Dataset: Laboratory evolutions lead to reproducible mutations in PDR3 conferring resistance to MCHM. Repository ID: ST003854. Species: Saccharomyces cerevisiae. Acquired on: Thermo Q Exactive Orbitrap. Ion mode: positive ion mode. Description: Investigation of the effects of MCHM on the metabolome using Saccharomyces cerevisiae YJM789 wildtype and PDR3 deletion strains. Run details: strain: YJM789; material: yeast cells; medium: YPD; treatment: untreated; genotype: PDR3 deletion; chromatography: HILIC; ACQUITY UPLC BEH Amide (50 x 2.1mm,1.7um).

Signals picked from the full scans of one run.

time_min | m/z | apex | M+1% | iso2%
2.64 | 356.193 | 2.4e5 | - | -
2.66 | 292.625 | 1.7e6 | - | -
2.66 | 155.592 | 1.3e6 | 21 | -
2.66 | 242.562 | 1.0e6 | - | -
2.66 | 188.176 | 6.6e5 | - | -
2.66 | 397.220 | 4.4e5 | - | -
2.66 | 280.656 | 2.8e5 | - | -
2.66 | 295.160 | 2.6e5 | - | -
2.66 | 272.161 | 2.6e5 | - | -
2.66 | 250.166 | 2.6e5 | - | -
2.66 | 403.231 | 2.4e5 | - | -
2.66 | 127.039 | 2.3e5 | - | -
2.66 | 160.061 | 1.5e5 | - | -
2.67 | 717.890 | 1.4e6 | 65 | -
2.67 | 319.162 | 1.1e6 | - | -
2.67 | 301.667 | 9.3e5 | - | -
2.67 | 438.738 | 9.0e5 | - | -
2.67 | 202.119 | 6.1e5 | - | -
2.67 | 337.198 | 5.7e5 | - | -
2.67 | 266.148 | 5.6e5 | - | -
2.67 | 207.111 | 3.2e5 | - | -
2.67 | 313.648 | 2.4e5 | - | -
2.67 | 485.309 | 1.8e5 | - | -
2.67 | 319.284 | 1.6e5 | - | -
2.68 | 271.104 | 1.7e6 | - | -
2.68 | 303.203 | 1.2e6 | - | -
2.68 | 379.694 | 1.1e6 | 34 | -
2.68 | 243.158 | 1.0e6 | - | -
2.68 | 221.109 | 9.0e5 | - | -
2.68 | 223.635 | 6.7e5 | - | -
2.68 | 337.172 | 6.3e5 | - | -
2.68 | 209.619 | 4.3e5 | - | -
2.68 | 361.701 | 4.1e5 | - | -
2.68 | 114.055 | 4.0e5 | - | -
2.68 | 374.241 | 3.9e5 | - | -
2.68 | 203.601 | 3.6e5 | - | -
2.68 | 278.676 | 3.5e5 | - | -
2.68 | 554.267 | 3.4e5 | - | -
2.68 | 199.624 | 2.7e5 | - | -
2.68 | 235.143 | 2.7e5 | - | -
